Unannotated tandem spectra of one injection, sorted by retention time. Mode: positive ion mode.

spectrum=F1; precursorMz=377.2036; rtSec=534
|Product m/z|rel. int.|
|:-:|:-:|
|141.0888|0.20|
|146.9775|0.40|
|177.0304|0.11|
|203.0451|0.11|
|221.0537|0.42|
|277.1163|0.43|
|321.1375|0.53|
|322.1463|0.11|
|334.2732|0.30|
|377.2010|1.00|

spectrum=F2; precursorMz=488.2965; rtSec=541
|Product m/z|rel. int.|
|:-:|:-:|
|146.9811|0.08|
|321.1404|0.09|
|413.2656|0.07|
|414.2842|0.04|
|421.2292|0.17|
|431.2727|0.04|
|470.2700|0.07|
|486.2599|0.05|
|486.5089|0.06|
|488.2980|1.00|

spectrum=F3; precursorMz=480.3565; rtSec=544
|Product m/z|rel. int.|
|:-:|:-:|
|186.1016|0.35|
|198.1010|0.28|
|224.1169|1.00|
|225.1219|0.15|
|420.3345|0.54|
|421.3394|0.27|
|448.3318|0.68|
|449.3334|0.21|
|478.3791|0.18|
|480.3577|0.12|

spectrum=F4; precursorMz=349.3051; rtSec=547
|Product m/z|rel. int.|
|:-:|:-:|
|121.0599|0.04|
|136.0980|0.05|
|137.1086|0.16|
|175.0909|0.04|
|260.1956|0.04|
|291.2773|0.08|
|302.2785|0.06|
|304.2783|0.09|
|332.3087|0.06|
|347.3368|1.00|

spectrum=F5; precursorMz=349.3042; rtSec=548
|Product m/z|rel. int.|
|:-:|:-:|
|123.0919|0.08|
|135.0900|0.10|
|137.0860|0.08|
|137.1037|0.06|
|149.1042|0.09|
|291.2609|0.05|
|291.2850|0.06|
|305.2884|0.05|
|347.2509|0.06|
|347.3376|1.00|

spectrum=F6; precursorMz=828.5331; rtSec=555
|Product m/z|rel. int.|
|:-:|:-:|
|146.9821|0.11|
|184.0715|1.00|
|185.0752|0.04|
|203.1745|0.04|
|645.4378|0.05|
|645.4891|0.27|
|646.4813|0.04|
|769.4272|0.07|
|770.4825|0.06|
|828.5313|0.08|

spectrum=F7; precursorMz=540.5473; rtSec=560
|Product m/z|rel. int.|
|:-:|:-:|
|167.0535|0.01|
|264.2682|0.01|
|299.0609|0.02|
|300.0519|0.01|
|301.0577|0.02|
|346.9748|0.01|
|416.0362|0.01|
|417.0315|0.01|
|538.5312|0.04|
|540.5464|1.00|

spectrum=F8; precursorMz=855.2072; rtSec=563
|Product m/z|rel. int.|
|:-:|:-:|
|184.0717|0.16|
|223.0609|0.13|
|299.0595|0.19|
|300.0617|0.11|
|301.0586|0.11|
|355.0657|0.30|
|356.0664|0.20|
|357.0681|0.22|
|359.0244|0.15|
|855.2096|1.00|

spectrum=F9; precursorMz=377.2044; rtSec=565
|Product m/z|rel. int.|
|:-:|:-:|
|146.9804|0.37|
|203.0365|0.12|
|221.0524|0.48|
|277.0730|0.06|
|277.1165|0.67|
|278.1225|0.20|
|321.1493|0.41|
|374.3161|0.07|
|375.3683|0.10|
|377.2018|1.00|

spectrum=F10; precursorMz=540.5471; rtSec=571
|Product m/z|rel. int.|
|:-:|:-:|
|236.2382|0.04|
|252.2636|0.04|
|264.2671|0.67|
|265.2682|0.13|
|282.2809|0.07|
|284.2873|0.03|
|508.3835|0.03|
|538.4473|0.03|
|538.5339|0.22|
|540.5461|1.00|

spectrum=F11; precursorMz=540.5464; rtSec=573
|Product m/z|rel. int.|
|:-:|:-:|
|252.2630|0.05|
|256.2574|0.05|
|264.2665|0.40|
|265.2700|0.12|
|266.2857|0.05|
|282.2764|0.09|
|284.2937|0.04|
|522.5216|0.03|
|538.5276|0.23|
|540.5478|1.00|

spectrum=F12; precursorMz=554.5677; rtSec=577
|Product m/z|rel. int.|
|:-:|:-:|
|142.9374|0.09|
|264.2687|0.12|
|266.2824|0.04|
|278.2806|0.32|
|279.2829|0.07|
|296.2973|0.06|
|321.1407|0.04|
|421.2297|0.14|
|552.5402|0.14|
|554.5632|1.00|

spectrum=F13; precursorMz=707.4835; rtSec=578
|Product m/z|rel. int.|
|:-:|:-:|
|184.0696|0.20|
|321.1340|0.06|
|421.2362|0.15|
|510.2917|0.06|
|574.5123|0.24|
|575.5187|0.09|
|639.4929|1.00|
|640.4996|0.44|
|641.4908|0.07|
|705.5014|0.05|

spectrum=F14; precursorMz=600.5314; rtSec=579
|Product m/z|rel. int.|
|:-:|:-:|
|199.1277|0.03|
|200.1291|0.04|
|264.2683|0.04|
|394.2032|0.03|
|421.2163|0.03|
|570.5472|0.05|
|597.4851|0.05|
|598.4742|0.07|
|598.5384|0.04|
|600.5311|1.00|

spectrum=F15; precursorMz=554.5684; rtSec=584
|Product m/z|rel. int.|
|:-:|:-:|
|142.9387|0.04|
|250.2501|0.05|
|264.2676|0.34|
|265.2764|0.07|
|282.2800|0.05|
|321.1469|0.07|
|421.2343|0.13|
|552.4761|0.06|
|552.5519|0.09|
|554.5692|1.00|

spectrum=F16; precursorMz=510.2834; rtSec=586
|Product m/z|rel. int.|
|:-:|:-:|
|120.0029|0.02|
|123.1178|0.02|
|142.9334|0.07|
|147.0309|0.03|
|160.9462|0.03|
|283.2601|0.03|
|377.2124|0.03|
|492.2646|0.02|
|508.2638|0.04|
|510.2789|1.00|

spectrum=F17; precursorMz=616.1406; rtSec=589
|Product m/z|rel. int.|
|:-:|:-:|
|167.0523|0.31|
|239.0922|0.39|
|240.0928|0.27|
|241.0899|0.40|
|287.0036|0.33|
|301.0568|0.36|
|356.0664|0.33|
|357.0650|0.66|
|358.0668|0.55|
|616.1395|1.00|

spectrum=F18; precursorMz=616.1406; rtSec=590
|Product m/z|rel. int.|
|:-:|:-:|
|167.0540|0.65|
|239.0923|0.64|
|240.0933|0.48|
|241.0912|0.55|
|287.0052|0.61|
|301.0569|0.64|
|356.0681|0.53|
|357.0645|0.92|
|358.0645|0.78|
|616.1391|1.00|

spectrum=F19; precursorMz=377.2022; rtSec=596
|Product m/z|rel. int.|
|:-:|:-:|
|141.0871|0.16|
|146.9802|0.46|
|203.0375|0.13|
|221.0506|0.41|
|277.1179|0.60|
|321.0874|0.08|
|321.1405|0.33|
|375.2088|0.07|
|375.3656|0.12|
|377.2043|1.00|

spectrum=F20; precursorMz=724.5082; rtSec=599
|Product m/z|rel. int.|
|:-:|:-:|
|588.5303|0.40|
|589.5388|0.15|
|590.5284|0.03|
|685.4348|1.00|
|686.4376|0.35|
|687.4419|0.06|

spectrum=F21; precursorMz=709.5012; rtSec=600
|Product m/z|rel. int.|
|:-:|:-:|
|325.2083|0.06|
|421.2134|0.05|
|422.2392|0.05|
|495.2731|0.06|
|607.3692|0.05|
|641.3751|0.07|
|641.5128|1.00|
|642.4213|0.06|
|642.5165|0.49|
|643.5080|0.11|

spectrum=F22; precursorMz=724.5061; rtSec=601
|Product m/z|rel. int.|
|:-:|:-:|
|421.2371|0.03|
|588.5318|0.42|
|589.5314|0.14|
|590.5404|0.05|
|685.4351|1.00|
|686.2898|0.03|
|686.4390|0.32|
|687.4268|0.06|

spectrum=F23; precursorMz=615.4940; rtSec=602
|Product m/z|rel. int.|
|:-:|:-:|
|167.0520|0.26|
|221.0790|0.24|
|239.0925|0.27|
|240.0897|0.18|
|241.0896|0.21|
|355.0510|0.20|
|356.0764|0.38|
|357.0639|0.38|
|420.9855|0.20|
|615.4998|1.00|

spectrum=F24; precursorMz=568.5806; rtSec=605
|Product m/z|rel. int.|
|:-:|:-:|
|226.9405|0.03|
|252.2700|0.04|
|264.2667|0.32|
|265.2697|0.09|
|282.2767|0.09|
|421.2244|0.06|
|510.2819|0.04|
|566.4942|0.03|
|566.5570|0.13|
|568.5746|1.00|

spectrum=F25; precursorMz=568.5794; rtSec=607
|Product m/z|rel. int.|
|:-:|:-:|
|158.9640|0.02|
|226.9492|0.03|
|252.2683|0.02|
|264.2659|0.16|
|265.2701|0.04|
|282.2739|0.05|
|421.2251|0.03|
|510.2744|0.04|
|566.5651|0.11|
|568.5782|1.00|

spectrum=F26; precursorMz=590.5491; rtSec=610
|Product m/z|rel. int.|
|:-:|:-:|
|95.0870|0.02|
|121.1062|0.02|
|193.1445|0.02|
|262.2562|0.05|
|377.2126|0.02|
|421.2211|0.02|
|588.3377|0.02|
|588.4266|0.03|
|588.5318|0.17|
|590.5511|1.00|

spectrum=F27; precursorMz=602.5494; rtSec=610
|Product m/z|rel. int.|
|:-:|:-:|
|205.0348|0.04|
|321.1234|0.07|
|321.1520|0.07|
|348.2982|0.04|
|421.2294|0.10|
|569.5699|0.05|
|570.5234|0.10|
|571.5297|0.07|
|600.5223|0.05|
|602.5475|1.00|

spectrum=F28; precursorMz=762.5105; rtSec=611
|Product m/z|rel. int.|
|:-:|:-:|
|120.9629|0.21|
|164.0084|0.66|
|184.0726|1.00|
|185.0709|0.14|
|421.2312|0.20|
|621.4905|0.39|
|622.4880|0.15|
|629.5077|0.12|
|719.4699|0.17|
|762.5124|0.17|

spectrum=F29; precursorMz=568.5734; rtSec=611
|Product m/z|rel. int.|
|:-:|:-:|
|264.2663|0.06|
|266.2811|0.15|
|267.2831|0.04|
|284.2930|0.38|
|285.2960|0.08|
|302.3038|0.03|
|550.5554|0.17|
|551.5573|0.08|
|566.5577|0.07|
|568.5788|1.00|

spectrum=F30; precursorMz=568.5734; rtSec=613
|Product m/z|rel. int.|
|:-:|:-:|
|264.2670|0.05|
|266.2820|0.11|
|267.2861|0.03|
|284.2919|0.34|
|285.2971|0.08|
|421.2321|0.03|
|550.5523|0.14|
|551.5605|0.07|
|566.5588|0.05|
|568.5803|1.00|

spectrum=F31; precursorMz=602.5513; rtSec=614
|Product m/z|rel. int.|
|:-:|:-:|
|134.9941|0.06|
|202.1823|0.04|
|204.1757|0.06|
|421.2323|0.12|
|422.1956|0.05|
|568.5226|0.05|
|570.4993|0.08|
|570.5474|0.10|
|571.5255|0.05|
|602.5498|1.00|

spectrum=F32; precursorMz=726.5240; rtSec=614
|Product m/z|rel. int.|
|:-:|:-:|
|184.0724|0.15|
|421.2237|0.11|
|588.5323|0.07|
|590.5452|1.00|
|591.5447|0.28|
|592.5437|0.09|
|660.5760|0.07|
|685.4336|0.44|
|686.4421|0.25|
|687.4372|0.07|

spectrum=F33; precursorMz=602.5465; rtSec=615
|Product m/z|rel. int.|
|:-:|:-:|
|134.9973|0.08|
|203.1787|0.05|
|421.2262|0.06|
|570.4937|0.13|
|570.5348|0.10|
|571.5499|0.10|
|599.5582|0.08|
|600.4792|0.04|
|600.5732|0.06|
|602.5497|1.00|

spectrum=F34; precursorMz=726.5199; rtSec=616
|Product m/z|rel. int.|
|:-:|:-:|
|184.0732|0.49|
|421.2281|0.20|
|542.4973|0.14|
|590.5400|1.00|
|591.5475|0.35|
|660.5822|0.17|
|685.3384|0.12|
|685.4343|0.96|
|686.3608|0.14|
|686.4332|0.35|

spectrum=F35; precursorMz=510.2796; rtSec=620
|Product m/z|rel. int.|
|:-:|:-:|
|114.0710|0.03|
|140.9707|0.02|
|142.9319|0.02|
|185.1124|0.02|
|256.2604|0.03|
|507.3362|0.03|
|508.2516|0.06|
|508.3523|0.03|
|508.5657|0.02|
|510.2776|1.00|

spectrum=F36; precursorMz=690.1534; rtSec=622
|Product m/z|rel. int.|
|:-:|:-:|
|225.0410|0.38|
|239.0934|0.42|
|240.0923|0.40|
|241.0888|0.35|
|357.0625|0.36|
|359.0275|0.50|
|360.0240|0.51|
|361.0225|0.81|
|362.0233|0.49|
|690.1528|1.00|

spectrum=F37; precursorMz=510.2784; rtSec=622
|Product m/z|rel. int.|
|:-:|:-:|
|110.0633|0.03|
|142.9427|0.03|
|256.2641|0.03|
|305.1401|0.02|
|373.2231|0.02|
|507.3354|0.03|
|508.2577|0.04|
|508.3485|0.03|
|510.2754|1.00|

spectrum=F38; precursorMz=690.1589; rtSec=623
|Product m/z|rel. int.|
|:-:|:-:|
|167.0516|0.43|
|239.0934|0.52|
|240.0924|0.39|
|241.0912|0.46|
|357.0680|0.36|
|359.0264|0.49|
|360.0256|0.58|
|361.0219|0.97|
|362.0244|0.50|
|690.1508|1.00|

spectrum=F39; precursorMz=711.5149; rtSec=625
|Product m/z|rel. int.|
|:-:|:-:|
|421.2252|0.12|
|422.2104|0.05|
|510.2812|0.25|
|511.2811|0.06|
|643.3814|0.04|
|643.5249|1.00|
|644.4557|0.14|
|644.5341|0.41|
|645.5529|0.06|
|646.2703|0.04|

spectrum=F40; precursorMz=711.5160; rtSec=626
|Product m/z|rel. int.|
|:-:|:-:|
|421.2372|0.09|
|422.2348|0.10|
|510.2106|0.05|
|510.2894|0.13|
|643.3310|0.05|
|643.5312|1.00|
|644.5301|0.38|
|645.4866|0.07|
|645.5342|0.16|
|709.4890|0.03|

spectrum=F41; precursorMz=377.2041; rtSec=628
|Product m/z|rel. int.|
|:-:|:-:|
|141.0898|0.21|
|146.9805|0.30|
|176.0486|0.07|
|203.0443|0.10|
|221.0548|0.50|
|222.0525|0.08|
|277.1160|1.00|
|321.1362|0.39|
|323.2062|0.06|
|377.2062|0.88|

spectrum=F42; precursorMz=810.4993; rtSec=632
|Product m/z|rel. int.|
|:-:|:-:|
|146.9792|0.08|
|184.0717|1.00|
|185.0727|0.13|
|216.9219|0.06|
|299.1604|0.05|
|327.2298|0.05|
|399.2516|0.10|
|674.6011|0.06|
|807.5801|0.05|
|810.5029|0.27|

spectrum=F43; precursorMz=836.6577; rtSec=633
|Product m/z|rel. int.|
|:-:|:-:|
|146.9804|0.13|
|184.0434|0.12|
|184.0730|0.64|
|216.9212|0.16|
|226.9505|0.10|
|236.0256|0.07|
|494.2903|0.07|
|719.4692|0.07|
|834.6586|0.09|
|836.6586|1.00|

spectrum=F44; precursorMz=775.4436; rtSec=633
|Product m/z|rel. int.|
|:-:|:-:|
|146.9780|0.34|
|184.0708|0.32|
|321.1458|0.08|
|377.2037|0.34|
|421.2319|1.00|
|422.2290|0.16|
|573.4819|0.12|
|595.4647|0.24|
|643.5175|0.20|
|719.4624|0.20|

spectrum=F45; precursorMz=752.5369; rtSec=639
|Product m/z|rel. int.|
|:-:|:-:|
|146.9797|0.19|
|184.0715|0.49|
|355.2677|0.06|
|421.2250|0.08|
|547.4602|0.04|
|569.4474|0.07|
|616.5609|1.00|
|617.5582|0.37|
|618.5175|0.04|
|618.5748|0.15|

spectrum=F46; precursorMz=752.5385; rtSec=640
|Product m/z|rel. int.|
|:-:|:-:|
|146.9787|0.08|
|184.0722|0.81|
|421.2297|0.11|
|569.4368|0.06|
|616.4772|0.12|
|616.5595|1.00|
|617.5639|0.53|
|618.5647|0.13|
|709.3765|0.10|
|710.3824|0.07|

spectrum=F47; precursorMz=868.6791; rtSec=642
|Product m/z|rel. int.|
|:-:|:-:|
|146.9825|0.18|
|158.9599|0.11|
|226.9540|0.09|
|619.4637|0.18|
|668.5861|0.11|
|743.4667|0.18|
|802.5361|0.22|
|803.5398|0.10|
|804.5515|0.08|
|868.6858|1.00|

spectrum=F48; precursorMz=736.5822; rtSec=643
|Product m/z|rel. int.|
|:-:|:-:|
|184.0726|0.09|
|270.9738|0.04|
|421.1844|0.03|
|421.2263|0.09|
|597.4673|0.03|
|668.5963|1.00|
|669.4579|0.04|
|669.5986|0.43|
|670.5964|0.12|
|671.6124|0.03|

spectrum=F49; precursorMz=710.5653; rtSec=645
|Product m/z|rel. int.|
|:-:|:-:|
|421.1822|0.02|
|421.2343|0.12|
|510.2845|0.06|
|642.3837|0.02|
|642.4606|0.07|
|642.5788|1.00|
|643.5770|0.45|
|644.5827|0.09|

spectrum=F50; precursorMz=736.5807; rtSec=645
|Product m/z|rel. int.|
|:-:|:-:|
|184.0685|0.10|
|321.1487|0.04|
|421.2390|0.06|
|423.2367|0.05|
|597.4774|0.04|
|668.5975|1.00|
|669.6012|0.49|
|670.5206|0.04|
|670.6071|0.11|
|733.5464|0.04|

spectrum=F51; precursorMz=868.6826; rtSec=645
|Product m/z|rel. int.|
|:-:|:-:|
|146.9838|0.09|
|158.9636|0.06|
|226.9517|0.10|
|619.4733|0.14|
|620.4734|0.08|
|668.5942|0.06|
|743.4059|0.06|
|802.5375|0.20|
|803.5518|0.06|
|868.6913|1.00|

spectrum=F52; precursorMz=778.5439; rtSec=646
|Product m/z|rel. int.|
|:-:|:-:|
|146.9805|0.40|
|184.0724|1.00|
|421.2311|0.25|
|422.2313|0.09|
|573.4905|0.11|
|595.4689|0.24|
|642.5812|0.59|
|643.5852|0.26|
|719.4594|0.12|
|778.5402|0.10|

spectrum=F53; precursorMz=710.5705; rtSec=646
|Product m/z|rel. int.|
|:-:|:-:|
|321.1438|0.05|
|421.2351|0.08|
|510.2781|0.05|
|642.5793|1.00|
|643.5829|0.46|
|644.5809|0.12|

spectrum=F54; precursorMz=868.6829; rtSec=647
|Product m/z|rel. int.|
|:-:|:-:|
|146.9827|0.09|
|158.9575|0.07|
|619.4706|0.18|
|620.4811|0.07|
|668.5999|0.07|
|743.4609|0.12|
|744.4789|0.09|
|802.5398|0.26|
|803.5389|0.10|
|868.6827|1.00|

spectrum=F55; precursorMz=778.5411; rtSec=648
|Product m/z|rel. int.|
|:-:|:-:|
|146.9789|0.31|
|184.0718|1.00|
|421.2307|0.22|
|573.4866|0.09|
|595.4637|0.20|
|596.4758|0.07|
|642.5817|0.38|
|643.5769|0.15|
|719.4597|0.11|
|778.5343|0.10|

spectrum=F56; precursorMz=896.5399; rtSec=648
|Product m/z|rel. int.|
|:-:|:-:|
|146.9791|0.47|
|226.9537|0.14|
|623.4949|0.12|
|645.4882|1.00|
|646.4888|0.38|
|769.4755|0.51|
|770.4865|0.33|
|828.5479|0.74|
|829.5565|0.37|
|894.7134|0.14|

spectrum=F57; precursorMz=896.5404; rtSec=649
|Product m/z|rel. int.|
|:-:|:-:|
|146.9791|0.56|
|645.4828|0.89|
|646.4335|0.16|
|646.4891|0.32|
|647.4906|0.15|
|769.4735|0.72|
|770.4851|0.38|
|828.5439|1.00|
|829.5507|0.48|
|830.5618|0.15|

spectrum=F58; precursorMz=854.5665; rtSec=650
|Product m/z|rel. int.|
|:-:|:-:|
|146.9797|1.00|
|184.0718|0.43|
|671.5018|0.81|
|672.5059|0.33|
|795.4928|0.55|
|796.4977|0.24|
|850.5977|0.18|
|850.6735|0.33|
|851.6848|0.31|
|852.6924|0.64|

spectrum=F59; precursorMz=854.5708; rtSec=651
|Product m/z|rel. int.|
|:-:|:-:|
|146.9800|0.83|
|184.0706|0.39|
|671.4990|1.00|
|672.5066|0.35|
|795.4893|0.34|
|796.5036|0.32|
|850.6778|0.36|
|851.6809|0.49|
|852.6891|0.67|
|854.5738|0.56|

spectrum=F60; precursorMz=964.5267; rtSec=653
|Product m/z|rel. int.|
|:-:|:-:|
|146.9809|0.69|
|158.9641|0.18|
|226.9509|0.40|
|421.2303|0.18|
|645.4877|0.80|
|646.4939|0.33|
|769.4684|0.59|
|770.4730|0.23|
|828.5510|1.00|
|829.5471|0.54|

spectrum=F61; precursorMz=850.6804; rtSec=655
|Product m/z|rel. int.|
|:-:|:-:|
|146.9806|0.30|
|596.4647|0.05|
|649.5142|0.06|
|671.5009|0.14|
|778.5391|0.08|
|779.5294|0.06|
|781.5580|0.06|
|795.4570|0.07|
|795.4957|0.12|
|850.6774|1.00|

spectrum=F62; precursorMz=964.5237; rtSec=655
|Product m/z|rel. int.|
|:-:|:-:|
|146.9810|0.39|
|158.9601|0.18|
|226.9448|0.32|
|645.4853|0.78|
|646.4752|0.27|
|769.4796|0.72|
|770.4800|0.26|
|828.5458|1.00|
|829.5698|0.45|
|830.5469|0.22|

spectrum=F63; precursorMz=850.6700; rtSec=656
|Product m/z|rel. int.|
|:-:|:-:|
|146.9785|0.12|
|596.4545|0.04|
|671.4984|0.16|
|720.4688|0.05|
|778.5280|0.07|
|779.5286|0.09|
|780.5449|0.05|
|782.5651|0.04|
|795.4861|0.11|
|850.6777|1.00|

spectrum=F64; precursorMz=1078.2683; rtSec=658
|Product m/z|rel. int.|
|:-:|:-:|
|299.0561|0.78|
|300.0608|0.30|
|355.0636|1.00|
|356.0678|0.54|
|357.0641|0.46|
|359.0222|0.40|
|371.1036|0.34|
|373.0824|0.36|
|429.0788|0.28|
|1078.2786|0.98|

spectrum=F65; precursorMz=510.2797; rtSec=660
|Product m/z|rel. int.|
|:-:|:-:|
|113.0594|0.04|
|373.2236|0.05|
|382.9934|0.04|
|508.2365|0.04|
|510.2797|1.00|

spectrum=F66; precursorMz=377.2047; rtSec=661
|Product m/z|rel. int.|
|:-:|:-:|
|146.9800|0.14|
|147.9840|0.06|
|203.0440|0.10|
|221.0223|0.12|
|221.0522|0.43|
|277.0714|0.07|
|277.1159|0.66|
|278.1164|0.09|
|321.1445|0.32|
|377.2079|1.00|

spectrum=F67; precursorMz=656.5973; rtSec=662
|Product m/z|rel. int.|
|:-:|:-:|
|321.1407|0.05|
|421.2427|0.05|
|422.2335|0.04|
|510.2862|0.04|
|624.5848|0.04|
|626.6108|0.09|
|627.5961|0.04|
|654.3300|0.03|
|654.5951|0.05|
|656.5946|1.00|

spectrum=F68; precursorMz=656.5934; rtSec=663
|Product m/z|rel. int.|
|:-:|:-:|
|257.1303|0.04|
|311.2955|0.03|
|421.1957|0.04|
|421.2338|0.06|
|625.5875|0.03|
|626.5473|0.04|
|626.5999|0.07|
|627.6052|0.06|
|654.6465|0.03|
|656.5966|1.00|

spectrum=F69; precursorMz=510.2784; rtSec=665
|Product m/z|rel. int.|
|:-:|:-:|
|111.0728|0.03|
|114.0748|0.03|
|119.9945|0.03|
|133.0992|0.03|
|256.2456|0.03|
|373.2175|0.03|
|492.2682|0.04|
|508.2606|0.10|
|510.2763|1.00|

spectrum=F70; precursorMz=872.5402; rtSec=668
|Product m/z|rel. int.|
|:-:|:-:|
|146.9807|0.76|
|619.4634|0.26|
|621.4817|0.59|
|622.4773|0.20|
|745.4694|0.44|
|802.5419|0.29|
|804.5532|1.00|
|805.5549|0.41|
|868.6726|0.24|
|869.6894|0.29|

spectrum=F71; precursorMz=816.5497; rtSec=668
|Product m/z|rel. int.|
|:-:|:-:|
|146.9812|0.06|
|184.0701|0.03|
|221.0529|0.03|
|299.1583|0.02|
|321.1405|0.14|
|399.2433|0.03|
|421.2286|1.00|
|422.2342|0.12|
|633.4792|0.03|

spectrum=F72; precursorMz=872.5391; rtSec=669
|Product m/z|rel. int.|
|:-:|:-:|
|146.9792|1.00|
|619.4688|0.26|
|621.4840|0.60|
|622.4885|0.39|
|745.4796|0.61|
|746.4789|0.23|
|803.5400|0.19|
|804.5482|0.82|
|805.5620|0.40|
|869.6939|0.22|

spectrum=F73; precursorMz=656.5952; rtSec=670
|Product m/z|rel. int.|
|:-:|:-:|
|256.1841|0.01|
|257.1373|0.02|
|384.9738|0.01|
|421.2016|0.01|
|421.2401|0.01|
|624.5820|0.01|
|626.5871|0.02|
|656.5949|1.00|

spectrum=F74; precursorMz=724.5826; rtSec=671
|Product m/z|rel. int.|
|:-:|:-:|
|146.9782|0.03|
|421.2346|0.05|
|656.5958|1.00|
|657.4786|0.08|
|657.5959|0.44|
|658.5995|0.12|
|685.4320|0.07|
|686.3880|0.03|
|686.4338|0.04|
|722.5758|0.04|

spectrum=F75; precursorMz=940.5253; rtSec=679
|Product m/z|rel. int.|
|:-:|:-:|
|146.9773|0.42|
|619.4673|0.15|
|621.4833|0.65|
|622.4789|0.34|
|745.4763|0.49|
|746.4724|0.36|
|802.5294|0.18|
|804.5477|1.00|
|805.5484|0.55|
|806.5572|0.17|

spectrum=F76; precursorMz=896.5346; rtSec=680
|Product m/z|rel. int.|
|:-:|:-:|
|146.9789|0.35|
|623.5109|0.13|
|645.4850|0.72|
|646.4866|0.31|
|647.4902|0.17|
|769.4737|0.58|
|770.4752|0.27|
|828.5441|1.00|
|829.5549|0.33|
|830.5641|0.19|

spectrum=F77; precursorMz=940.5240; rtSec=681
|Product m/z|rel. int.|
|:-:|:-:|
|146.9769|0.44|
|621.4805|0.56|
|622.4642|0.19|
|622.4932|0.23|
|745.4815|0.45|
|746.4780|0.27|
|802.5421|0.15|
|804.4630|0.18|
|804.5473|1.00|
|805.5613|0.42|

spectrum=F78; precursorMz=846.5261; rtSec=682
|Product m/z|rel. int.|
|:-:|:-:|
|146.9804|1.00|
|574.4996|0.19|
|595.4659|0.77|
|596.4609|0.24|
|597.4843|0.15|
|719.4598|0.77|
|720.4619|0.25|
|778.5290|0.88|
|779.5322|0.61|
|780.5551|0.16|

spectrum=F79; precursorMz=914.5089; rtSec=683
|Product m/z|rel. int.|
|:-:|:-:|
|146.9781|0.50|
|573.4860|0.17|
|595.4059|0.18|
|595.4681|0.42|
|596.4744|0.18|
|719.4590|0.56|
|720.4747|0.23|
|778.5434|1.00|
|779.5321|0.58|
|899.6511|0.20|

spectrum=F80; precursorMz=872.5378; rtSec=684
|Product m/z|rel. int.|
|:-:|:-:|
|146.9798|0.60|
|599.5065|0.17|
|621.4832|0.82|
|622.4885|0.37|
|745.4805|0.74|
|746.4855|0.33|
|802.5437|0.13|
|804.5543|1.00|
|805.5532|0.49|
|806.5506|0.18|

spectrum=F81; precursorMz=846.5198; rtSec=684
|Product m/z|rel. int.|
|:-:|:-:|
|146.9788|0.75|
|184.0730|0.14|
|573.4845|0.19|
|595.4610|0.52|
|596.4739|0.31|
|719.4667|0.67|
|720.4710|0.27|
|778.4673|0.33|
|778.5386|1.00|
|779.5403|0.59|

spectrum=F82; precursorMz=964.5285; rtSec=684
|Product m/z|rel. int.|
|:-:|:-:|
|146.9804|0.46|
|355.0739|0.24|
|359.0232|0.17|
|645.4879|0.41|
|646.5045|0.16|
|769.4792|0.47|
|770.4728|0.26|
|828.5571|1.00|
|829.5500|0.29|
|830.5734|0.17|

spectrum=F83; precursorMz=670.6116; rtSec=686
|Product m/z|rel. int.|
|:-:|:-:|
|223.0267|0.02|
|271.1919|0.02|
|273.1545|0.03|
|274.2118|0.03|
|311.2842|0.03|
|311.3024|0.04|
|312.2831|0.05|
|421.2271|0.03|
|422.2468|0.02|
|670.6146|1.00|

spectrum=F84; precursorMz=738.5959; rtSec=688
|Product m/z|rel. int.|
|:-:|:-:|
|184.0738|0.11|
|341.2704|0.02|
|421.2278|0.04|
|599.5104|0.02|
|670.3864|0.03|
|670.6118|1.00|
|671.4673|0.03|
|671.6079|0.41|
|672.6144|0.16|
|674.5970|0.02|

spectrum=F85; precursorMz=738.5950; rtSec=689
|Product m/z|rel. int.|
|:-:|:-:|
|146.9800|0.03|
|184.0728|0.06|
|421.2345|0.04|
|670.4140|0.04|
|670.6089|1.00|
|671.6125|0.52|
|672.6151|0.12|

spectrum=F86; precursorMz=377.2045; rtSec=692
|Product m/z|rel. int.|
|:-:|:-:|
|141.0867|0.09|
|146.9780|0.26|
|203.0400|0.23|
|221.0470|0.24|
|222.0488|0.09|
|243.1394|0.06|
|277.1166|0.75|
|321.1363|0.29|
|322.1500|0.11|
|377.2056|1.00|

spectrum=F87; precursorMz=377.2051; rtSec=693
|Product m/z|rel. int.|
|:-:|:-:|
|141.0875|0.11|
|146.9823|0.44|
|221.0565|0.45|
|222.0563|0.09|
|277.0617|0.09|
|277.1165|0.83|
|278.1094|0.08|
|321.1400|0.21|
|322.1510|0.08|
|377.2074|1.00|

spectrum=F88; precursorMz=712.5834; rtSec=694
|Product m/z|rel. int.|
|:-:|:-:|
|421.2307|0.05|
|644.5935|1.00|
|645.5981|0.43|
|646.6009|0.12|
|647.6005|0.02|

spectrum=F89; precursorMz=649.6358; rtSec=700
|Product m/z|rel. int.|
|:-:|:-:|
|250.2519|0.12|
|262.2523|1.00|
|263.2572|0.28|
|264.2666|0.53|
|265.2705|0.14|
|280.2610|0.17|
|282.2765|0.08|
|645.6028|0.06|
|646.6008|0.17|
|647.6030|0.05|

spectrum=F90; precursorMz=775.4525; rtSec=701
|Product m/z|rel. int.|
|:-:|:-:|
|146.9803|1.00|
|184.0728|0.30|
|321.1390|0.16|
|377.2017|0.23|
|421.2319|0.77|
|422.2306|0.14|
|573.4836|0.32|
|595.4629|0.68|
|596.4746|0.27|
|719.4642|0.50|

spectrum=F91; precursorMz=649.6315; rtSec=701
|Product m/z|rel. int.|
|:-:|:-:|
|250.2535|0.11|
|252.2643|0.04|
|262.2499|1.00|
|263.2527|0.21|
|264.2652|0.30|
|265.2685|0.06|
|280.2628|0.19|
|282.2798|0.06|
|646.6027|0.11|
|647.5939|0.04|

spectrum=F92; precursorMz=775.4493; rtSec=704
|Product m/z|rel. int.|
|:-:|:-:|
|146.9800|1.00|
|184.0726|0.19|
|321.1350|0.09|
|377.1969|0.24|
|421.2327|0.59|
|573.4880|0.22|
|595.3799|0.09|
|595.4719|0.75|
|596.4755|0.26|
|719.4681|0.38|

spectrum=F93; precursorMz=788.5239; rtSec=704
|Product m/z|rel. int.|
|:-:|:-:|
|146.9781|0.21|
|164.0058|0.24|
|184.0722|1.00|
|185.0734|0.22|
|421.2310|0.11|
|607.4686|0.08|
|647.5118|0.15|
|729.4864|0.08|
|745.4730|0.10|
|788.5191|0.08|

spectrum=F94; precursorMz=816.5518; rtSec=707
|Product m/z|rel. int.|
|:-:|:-:|
|146.9789|0.05|
|184.0725|0.03|
|203.0417|0.02|
|221.0518|0.03|
|299.1583|0.03|
|321.1396|0.15|
|399.2484|0.03|
|421.2291|1.00|
|422.2328|0.13|

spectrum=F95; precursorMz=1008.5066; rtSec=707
|Product m/z|rel. int.|
|:-:|:-:|
|146.9782|0.20|
|226.9472|0.25|
|621.4757|0.39|
|622.4944|0.11|
|745.4618|0.17|
|745.5001|0.25|
|746.4776|0.15|
|804.5476|1.00|
|805.4970|0.24|
|805.5501|0.44|

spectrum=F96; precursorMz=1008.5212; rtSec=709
|Product m/z|rel. int.|
|:-:|:-:|
|146.9746|0.11|
|226.9505|0.12|
|621.4836|0.24|
|745.4785|0.37|
|746.4755|0.19|
|804.4518|0.13|
|804.5466|1.00|
|805.5508|0.49|
|806.5587|0.10|
|872.5563|0.08|

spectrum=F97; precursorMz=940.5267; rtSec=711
|Product m/z|rel. int.|
|:-:|:-:|
|146.9780|0.55|
|599.4980|0.17|
|621.4847|0.62|
|622.4919|0.39|
|745.4815|0.60|
|746.4559|0.16|
|746.4932|0.15|
|804.5544|1.00|
|805.5543|0.48|
|806.5650|0.17|

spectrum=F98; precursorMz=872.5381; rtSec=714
|Product m/z|rel. int.|
|:-:|:-:|
|146.9797|0.65|
|593.2767|0.19|
|599.4972|0.19|
|621.4831|0.97|
|622.4808|0.39|
|745.4736|0.72|
|746.4802|0.30|
|804.5490|1.00|
|805.5531|0.50|
|806.5632|0.15|

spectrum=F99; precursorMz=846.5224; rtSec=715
|Product m/z|rel. int.|
|:-:|:-:|
|146.9798|0.94|
|573.4927|0.22|
|595.4729|0.63|
|596.4644|0.31|
|597.4715|0.13|
|719.4525|0.73|
|720.4536|0.21|
|778.5327|1.00|
|779.5355|0.48|
|780.5416|0.22|

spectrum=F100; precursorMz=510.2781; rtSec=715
|Product m/z|rel. int.|
|:-:|:-:|
|231.1186|0.03|
|256.2589|0.06|
|283.2719|0.03|
|440.2206|0.04|
|492.2725|0.03|
|508.2637|0.04|
|510.2765|1.00|

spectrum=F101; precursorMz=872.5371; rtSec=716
|Product m/z|rel. int.|
|:-:|:-:|
|146.9796|0.61|
|599.4958|0.15|
|600.4965|0.09|
|621.4825|0.91|
|622.4859|0.29|
|745.4760|0.57|
|746.4798|0.26|
|804.5484|1.00|
|805.5495|0.47|
|806.5504|0.13|

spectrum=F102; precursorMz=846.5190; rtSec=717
|Product m/z|rel. int.|
|:-:|:-:|
|146.9784|1.00|
|573.4898|0.25|
|595.4643|0.79|
|596.4535|0.22|
|719.4647|0.82|
|720.4676|0.39|
|721.4662|0.17|
|778.5321|0.90|
|779.5323|0.54|
|780.5529|0.25|

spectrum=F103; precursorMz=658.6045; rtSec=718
|Product m/z|rel. int.|
|:-:|:-:|
|249.9164|0.05|
|259.1225|0.08|
|260.1448|0.05|
|421.2189|0.08|
|421.2455|0.07|
|626.5887|0.08|
|655.6083|0.07|
|655.6461|0.05|
|656.6143|0.07|
|658.6117|1.00|

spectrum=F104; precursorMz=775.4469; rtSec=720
|Product m/z|rel. int.|
|:-:|:-:|
|146.9801|1.00|
|184.0704|0.32|
|321.1431|0.14|
|377.2036|0.29|
|421.2313|0.76|
|422.2372|0.16|
|573.4845|0.35|
|595.4733|0.79|
|596.4742|0.21|
|719.4660|0.44|

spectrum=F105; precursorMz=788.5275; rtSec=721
|Product m/z|rel. int.|
|:-:|:-:|
|120.9622|0.06|
|146.9820|0.21|
|164.0063|0.12|
|184.0725|1.00|
|185.0748|0.20|
|186.0750|0.11|
|421.2364|0.07|
|647.4989|0.10|
|719.4653|0.05|
|745.4824|0.05|

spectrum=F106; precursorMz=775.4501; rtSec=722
|Product m/z|rel. int.|
|:-:|:-:|
|146.9798|1.00|
|184.0722|0.32|
|321.1441|0.10|
|377.2068|0.18|
|421.2303|0.52|
|422.2355|0.14|
|573.4911|0.30|
|595.4700|0.67|
|596.4706|0.23|
|719.4655|0.38|

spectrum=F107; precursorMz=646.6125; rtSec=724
|Product m/z|rel. int.|
|:-:|:-:|
|262.2470|0.33|
|264.2663|0.49|
|364.3337|0.49|
|421.2307|0.50|
|510.2216|0.49|
|510.2869|1.00|
|511.2885|0.58|
|612.5733|0.59|
|613.5949|0.34|
|644.6046|0.94|

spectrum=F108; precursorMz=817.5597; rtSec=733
|Product m/z|rel. int.|
|:-:|:-:|
|146.9794|0.33|
|184.0714|0.36|
|421.2289|1.00|
|422.2362|0.22|
|621.4859|0.29|
|647.4989|0.20|
|745.4742|0.30|
|771.4943|0.22|
|804.5518|0.64|
|805.5585|0.36|

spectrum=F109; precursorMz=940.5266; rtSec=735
|Product m/z|rel. int.|
|:-:|:-:|
|146.9797|0.27|
|226.9497|0.26|
|599.5056|0.10|
|621.4829|0.56|
|622.4888|0.22|
|745.4796|0.51|
|746.4812|0.20|
|804.5498|1.00|
|805.5542|0.45|
|806.5577|0.16|

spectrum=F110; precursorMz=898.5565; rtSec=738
|Product m/z|rel. int.|
|:-:|:-:|
|146.9791|0.65|
|645.4855|0.22|
|647.5031|0.57|
|648.5002|0.29|
|769.4816|0.19|
|771.4889|0.64|
|772.4953|0.24|
|830.5646|1.00|
|831.5701|0.50|
|832.5640|0.23|

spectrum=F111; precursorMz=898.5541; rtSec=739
|Product m/z|rel. int.|
|:-:|:-:|
|146.9792|0.72|
|645.4818|0.20|
|647.4962|0.81|
|648.5040|0.33|
|769.4877|0.18|
|771.4908|0.60|
|772.4869|0.30|
|830.5699|1.00|
|831.5659|0.40|
|832.5721|0.22|

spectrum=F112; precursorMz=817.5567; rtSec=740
|Product m/z|rel. int.|
|:-:|:-:|
|146.9803|0.10|
|184.0725|0.85|
|421.2308|1.00|
|422.2399|0.19|
|621.4800|0.07|
|647.5038|0.07|
|745.4818|0.07|
|771.4977|0.06|
|804.5508|0.16|
|805.5543|0.09|

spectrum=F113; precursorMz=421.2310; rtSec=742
|Product m/z|rel. int.|
|:-:|:-:|
|124.9984|0.18|
|146.9794|0.79|
|163.0168|0.33|
|181.0257|0.12|
|184.0735|0.49|
|203.0434|0.30|
|221.0554|0.69|
|321.1407|1.00|
|359.1637|0.16|
|421.2316|0.98|

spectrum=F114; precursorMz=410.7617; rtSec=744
|Product m/z|rel. int.|
|:-:|:-:|
|163.0144|0.14|
|184.0742|0.13|
|331.2096|0.09|
|337.2035|0.16|
|341.1797|0.07|
|343.1925|1.00|
|344.1991|0.20|
|361.2034|0.42|
|362.2062|0.10|
|384.2243|0.08|

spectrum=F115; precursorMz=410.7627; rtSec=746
|Product m/z|rel. int.|
|:-:|:-:|
|124.9973|0.12|
|163.0135|0.15|
|184.0737|0.06|
|337.2026|0.16|
|341.1766|0.08|
|343.1162|0.06|
|343.1913|1.00|
|344.1939|0.20|
|361.2052|0.64|
|362.2077|0.10|

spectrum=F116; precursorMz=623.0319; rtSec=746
|Product m/z|rel. int.|
|:-:|:-:|
|331.9529|0.13|
|393.9721|0.18|
|413.9805|0.13|
|415.9718|0.12|
|455.9874|0.17|
|475.9886|0.16|
|477.9920|0.34|
|540.0052|1.00|
|558.0129|0.33|
|623.0325|0.96|

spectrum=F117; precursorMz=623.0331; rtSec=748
|Product m/z|rel. int.|
|:-:|:-:|
|351.9607|0.12|
|393.9696|0.29|
|413.9737|0.12|
|455.9853|0.17|
|475.9926|0.19|
|477.9859|0.32|
|540.0070|1.00|
|541.0105|0.13|
|558.0156|0.31|
|623.0305|0.96|

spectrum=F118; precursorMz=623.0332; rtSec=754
|Product m/z|rel. int.|
|:-:|:-:|
|393.9705|0.25|
|413.9747|0.15|
|415.9669|0.14|
|455.9868|0.21|
|475.9933|0.20|
|477.9881|0.40|
|540.0070|1.00|
|541.0099|0.13|
|558.0162|0.34|
|623.0327|0.92|

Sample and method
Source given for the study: animalia
Acquired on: maXis
Preparation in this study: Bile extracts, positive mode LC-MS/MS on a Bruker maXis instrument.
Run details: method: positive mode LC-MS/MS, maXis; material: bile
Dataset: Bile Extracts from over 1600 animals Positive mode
